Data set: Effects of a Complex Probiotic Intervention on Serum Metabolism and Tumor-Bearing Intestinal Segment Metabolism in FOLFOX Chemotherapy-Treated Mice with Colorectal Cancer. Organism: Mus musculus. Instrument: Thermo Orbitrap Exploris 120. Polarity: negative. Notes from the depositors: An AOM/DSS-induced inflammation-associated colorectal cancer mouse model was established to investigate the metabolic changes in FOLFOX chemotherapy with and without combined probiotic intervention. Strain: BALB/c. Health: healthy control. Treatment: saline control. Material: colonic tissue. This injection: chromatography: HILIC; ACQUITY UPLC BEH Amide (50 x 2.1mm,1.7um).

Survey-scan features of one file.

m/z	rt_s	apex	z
292.150	156	1.5e5	-
296.181	157	2.2e6	1
212.090	157	1.5e6	1
337.043	157	8.1e5	1
99.008	157	6.1e5	-
130.080	157	5.1e5	-
283.163	157	4.9e5	-
130.092	157	4.3e5	-
209.066	157	3.9e5	-
226.074	157	3.3e5	-
307.263	157	3.3e5	-
227.139	157	2.9e5	-
215.064	157	2.8e5	-
322.113	157	2.6e5	-
130.095	157	2.5e5	-
340.160	157	1.9e5	-
143.034	157	1.9e5	-
619.447	157	1.8e5	-
299.136	157	1.7e5	-
181.047	157	1.4e6	1
154.036	157	9.8e5	-
139.026	157	9.3e5	-
288.075	157	7.3e5	-
225.108	157	7.3e5	1
323.117	157	3.9e5	-
304.095	157	3.1e5	-
277.216	157	2.6e5	-
176.056	157	2.4e5	-
138.042	157	1.9e5	-
709.274	157	1.8e5	-
183.028	157	1.5e5	-
297.242	157	1.5e5	-
272.098	158	9.3e5	-
395.255	158	8.2e5	1
116.035	158	5.9e5	-
348.126	158	2.6e5	-
468.169	158	2.1e5	-
96.020	158	1.8e5	-
367.104	159	4.4e5	-
305.017	159	3.7e5	-
272.124	159	3.3e5	-
663.289	159	2.8e5	-
156.990	159	1.8e6	-
228.083	159	1.0e6	-
142.050	159	3.6e5	-
235.075	159	3.4e5	-
301.129	159	2.5e5	-
192.017	159	1.9e5	-
156.052	159	1.7e5	-
226.057	159	1.7e5	-
267.232	159	1.6e5	-
370.077	159	1.6e5	-
283.077	160	5.8e5	-
187.108	160	4.2e5	-
354.101	160	1.7e5	-
203.022	161	1.1e6	-
219.977	161	7.4e5	-
283.027	161	6.2e5	1
299.005	161	4.8e5	-
143.991	161	4.8e5	-
381.006	161	2.3e5	-
99.006	161	1.9e5	-
267.009	161	1.8e5	-
371.135	161	6.3e5	-
130.050	161	4.9e5	-
259.069	161	2.3e5	-
299.072	161	1.7e5	-
237.087	162	2.0e6	1
244.066	162	1.4e6	1
330.122	162	8.5e5	1
272.061	162	6.4e5	-
155.001	162	4.4e5	-
217.047	162	3.2e5	-
311.163	162	2.5e5	-
368.123	162	1.8e5	-
661.274	162	1.7e5	-
219.048	162	1.7e5	-
314.138	162	1.7e5	-
290.054	163	2.2e6	1
328.106	163	1.9e6	1
230.046	163	1.7e6	1
306.032	163	1.4e6	1
236.004	163	1.4e6	1
233.021	163	9.3e5	-
226.996	163	7.3e5	-
369.119	163	7.0e5	1
246.020	163	5.9e5	-
372.057	163	5.9e5	1
253.030	163	5.7e5	1
388.033	163	5.5e5	1
244.043	163	5.5e5	-
379.084	163	5.1e5	-
319.076	163	4.9e5	-
293.029	163	3.8e5	1
273.065	163	3.5e5	-
395.062	163	2.9e5	-
258.054	163	2.8e5	-
309.006	163	2.8e5	-
284.061	163	2.5e5	-
442.074	163	2.3e5	-
477.063	163	2.2e5	-
228.993	163	2.1e5	-
461.087	163	2.0e5	-
335.049	163	2.0e5	-
340.069	163	2.0e5	-
100.040	163	1.9e5	-
448.043	163	1.8e5	-
343.099	163	1.8e5	-
404.008	163	1.8e5	-
321.050	163	1.7e5	-
248.994	163	1.6e5	-
312.049	163	1.6e5	-
229.144	163	1.5e5	-
211.001	163	1.8e6	1
341.082	163	1.1e6	1
215.032	163	7.3e5	-
259.012	163	7.1e5	-
308.055	163	5.7e5	-
239.076	163	4.3e5	-
227.066	163	4.2e5	-
244.129	163	3.6e5	-
234.975	163	2.7e5	-
276.065	163	2.1e5	-
336.061	163	1.9e5	-
470.035	163	1.8e5	-
445.048	163	1.7e5	-
275.053	163	1.6e5	-
391.008	163	1.6e5	-
258.145	164	2.3e6	1
309.111	164	5.2e5	-
179.107	164	3.5e5	-
142.020	164	3.4e5	-
162.939	164	2.6e5	-
135.970	164	2.5e5	-
174.992	164	2.1e5	-
223.097	164	1.9e5	-
365.130	164	1.6e5	-
173.093	165	1.6e6	-
187.108	165	9.7e5	-
203.999	165	4.4e5	-
359.013	165	3.8e5	-
343.036	165	2.3e5	-
267.098	165	1.7e5	-
222.951	165	1.7e5	-
179.022	165	1.5e5	-
302.072	165	1.8e6	1
203.103	165	1.2e6	-
235.973	165	3.1e5	-
167.020	165	2.5e5	-
116.928	165	2.1e5	-
208.984	166	1.4e6	-
535.169	166	8.9e5	-
272.999	166	4.7e5	-
410.155	166	4.6e5	-
288.973	166	3.1e5	-
268.015	166	2.3e5	-
371.050	166	2.1e5	-
137.035	166	2.1e5	-
427.125	166	2.0e5	-
105.019	167	1.6e6	-
433.068	167	5.5e5	-
316.033	167	4.3e5	-
306.085	167	2.9e5	-
387.106	167	2.2e5	-
403.101	167	1.6e5	-
301.216	167	1.6e5	-
383.068	167	1.6e5	-
338.011	167	5.4e5	-
1135.110	167	4.0e5	-
326.995	167	2.9e5	-
1128.115	167	2.8e5	-
1144.095	167	2.5e5	1
88.004	167	2.4e5	-
1010.596	167	2.2e5	1
1197.617	167	2.2e5	2
956.574	167	2.2e5	1
398.079	167	2.0e5	-
874.593	168	1.7e6	1
79.957	168	1.4e6	-
1062.114	168	1.4e6	2
1186.627	168	1.2e6	2
812.086	168	1.2e6	2
1124.621	168	1.2e6	2
125.006	168	1.1e6	-
560.063	168	1.1e6	1
999.607	168	1.1e6	1
284.946	168	9.2e5	-
374.035	168	8.3e5	-
310.035	168	8.1e5	-
685.078	168	5.8e5	-
125.004	168	4.7e5	-
904.600	168	4.2e5	-
967.108	168	4.2e5	2
152.995	168	3.8e5	-
97.122	168	3.3e5	-
83.231	168	3.2e5	-
1092.125	168	3.1e5	1
1155.628	168	3.1e5	1
628.057	168	2.6e5	-
377.047	168	2.5e5	-
503.041	168	2.0e5	-
110.985	168	1.9e5	-
283.255	168	1.9e5	-
779.584	168	1.8e5	1
1092.630	168	1.8e5	2
158.045	168	1.6e5	-
532.079	168	1.6e5	-
1060.121	168	1.6e5	-
227.128	169	6.0e5	1
842.092	169	5.2e5	1
905.597	169	4.0e5	2
1072.603	169	3.8e5	2
810.092	169	3.7e5	1
1029.617	169	3.5e5	1
935.106	169	3.3e5	1
1154.633	169	2.6e5	-
842.593	169	2.2e5	2
1143.098	169	2.0e5	-
893.069	169	1.8e5	2
183.138	169	1.8e5	-
1031.114	169	1.6e5	2
1199.116	169	1.5e5	2
280.235	169	9.6e5	-
181.028	169	5.5e5	-
205.064	169	2.9e5	-
1135.610	169	2.8e5	-
329.248	169	2.7e5	1
166.028	169	2.7e5	-
948.089	169	2.6e5	-
1080.591	169	2.3e5	1
949.586	169	2.1e5	-
329.038	169	1.5e5	-
1021.084	170	5.8e5	1
331.263	170	5.5e5	-
242.051	171	1.1e6	-
646.045	171	1.0e6	1
771.057	171	9.9e5	1
896.071	171	7.0e5	1
662.016	171	6.9e5	1
787.031	171	6.0e5	1
304.069	171	5.8e5	-
912.045	171	4.1e5	-
367.104	171	3.4e5	-
427.125	171	2.7e5	-
934.024	171	2.3e5	-
914.043	171	2.0e5	-
918.049	171	1.6e5	-
396.004	171	1.7e6	1
521.034	171	1.5e6	1
327.232	171	1.4e6	1
364.090	171	1.4e6	1
331.011	171	1.0e6	1
537.004	171	1.0e6	1
411.981	171	9.7e5	1
346.989	171	7.5e5	1
320.061	171	3.5e5	-
809.009	171	3.2e5	-
227.960	171	2.8e5	-
187.002	171	2.6e5	-
793.036	171	2.5e5	-
618.144	171	2.5e5	-
302.051	171	2.1e5	-
385.221	171	2.1e5	-
322.113	171	2.0e5	-
286.977	172	2.3e6	-
258.082	172	6.0e5	1
558.981	172	4.8e5	-
274.060	172	3.6e5	-
323.077	172	3.2e5	-
288.973	172	3.1e5	-
543.001	172	3.1e5	1
683.996	172	2.8e5	-
198.074	172	2.7e5	-
668.023	172	2.0e5	-
705.974	172	1.8e5	-
574.955	172	1.7e5	-
266.018	173	1.2e6	1
217.082	173	1.1e6	-
281.995	173	1.0e6	1
206.010	173	6.7e5	-
209.948	173	6.0e5	-
417.999	173	4.8e5	-
333.986	173	4.6e5	1
433.973	173	4.4e5	-
475.122	173	3.4e5	-
428.990	173	3.4e5	-
413.014	173	3.2e5	-
493.983	173	3.0e5	-
478.007	173	2.5e5	-
221.984	173	2.2e5	-
353.005	173	1.5e5	-
368.115	173	9.9e5	1
350.108	173	5.3e5	-
288.119	173	5.1e5	-
267.145	173	4.8e5	-
363.997	173	3.4e5	-
348.021	173	3.3e5	-
276.101	173	2.7e5	-
349.963	173	2.7e5	-
268.993	173	2.6e5	-
284.970	173	2.4e5	-
352.120	173	1.7e5	-
262.085	173	1.6e5	-
369.213	173	1.6e5	-
182.031	174	1.2e6	1
306.096	174	7.2e5	-
387.070	174	4.6e5	-
167.020	174	4.3e5	-
351.114	174	3.7e5	-
325.088	174	3.6e5	-
314.027	174	3.3e5	-
452.064	174	2.9e5	-
491.153	175	1.4e6	1
262.069	175	1.2e6	1
327.062	175	1.2e6	-
343.036	175	9.0e5	-
322.077	175	7.4e5	-
265.043	175	5.8e5	-
278.043	175	5.6e5	-
224.958	175	5.0e5	-
338.055	175	4.9e5	1
329.027	175	3.8e5	-
244.077	175	3.2e5	-
163.039	175	2.7e5	-
403.048	175	2.7e5	-
218.022	175	2.7e5	-
281.017	175	2.6e5	-
341.082	175	2.6e5	-
424.174	175	2.5e5	-
490.032	175	2.4e5	-
425.039	175	2.1e5	-
315.080	175	2.0e5	-
485.049	175	1.8e5	-
202.048	175	1.8e5	-
371.050	175	1.7e5	-
469.073	175	1.6e5	-
283.027	175	4.0e5	-
414.074	175	3.8e5	-
203.999	175	2.7e5	-
359.013	175	2.4e5	-
111.019	176	1.4e6	-
247.093	176	1.2e6	-
352.056	176	4.6e5	-
123.902	176	4.2e5	-
219.977	176	3.8e5	-
142.020	176	2.3e5	-
223.081	176	2.1e5	-
174.992	176	1.7e5	-
236.004	177	1.0e6	1
224.067	177	7.9e5	-
238.049	177	4.9e5	-
243.061	177	3.5e5	-
318.130	177	2.5e5	-
135.029	177	2.2e6	1
256.067	177	1.7e6	1
128.071	177	1.1e6	-
244.129	177	1.1e6	-
75.008	177	9.2e5	-
272.044	177	7.7e5	-
344.038	177	7.3e5	-
215.128	177	5.7e5	-
253.030	177	4.2e5	-
226.996	177	3.9e5	-
158.118	177	3.7e5	-
173.093	177	3.4e5	-
245.077	177	3.4e5	-
345.177	177	3.2e5	-
316.088	177	2.8e5	-
312.011	177	2.7e5	-
294.109	177	2.6e5	-
236.051	177	2.6e5	-
354.044	177	2.6e5	-
143.991	177	2.6e5	-
203.067	177	2.5e5	-
202.108	177	2.4e5	-
132.030	177	1.9e5	-
142.998	177	1.8e5	-
330.021	177	1.8e5	-
270.083	177	1.7e5	-
328.043	177	1.6e5	-
209.045	177	1.5e5	-
317.027	177	1.5e5	-
283.067	178	1.4e6	-
337.043	178	7.0e5	-
196.061	178	5.9e5	-
72.993	178	5.8e5	-
117.019	178	3.9e5	-
171.077	178	3.4e5	-
125.900	178	2.1e5	-
299.016	178	1.8e5	-
133.014	178	1.6e5	-
116.035	179	8.7e5	-
162.939	179	8.3e5	-
119.035	179	3.5e5	-
155.021	179	1.2e6	-
350.868	179	7.6e5	-
154.036	179	6.5e5	-
208.072	179	5.3e5	-
448.845	179	4.4e5	-
134.047	179	4.4e5	-
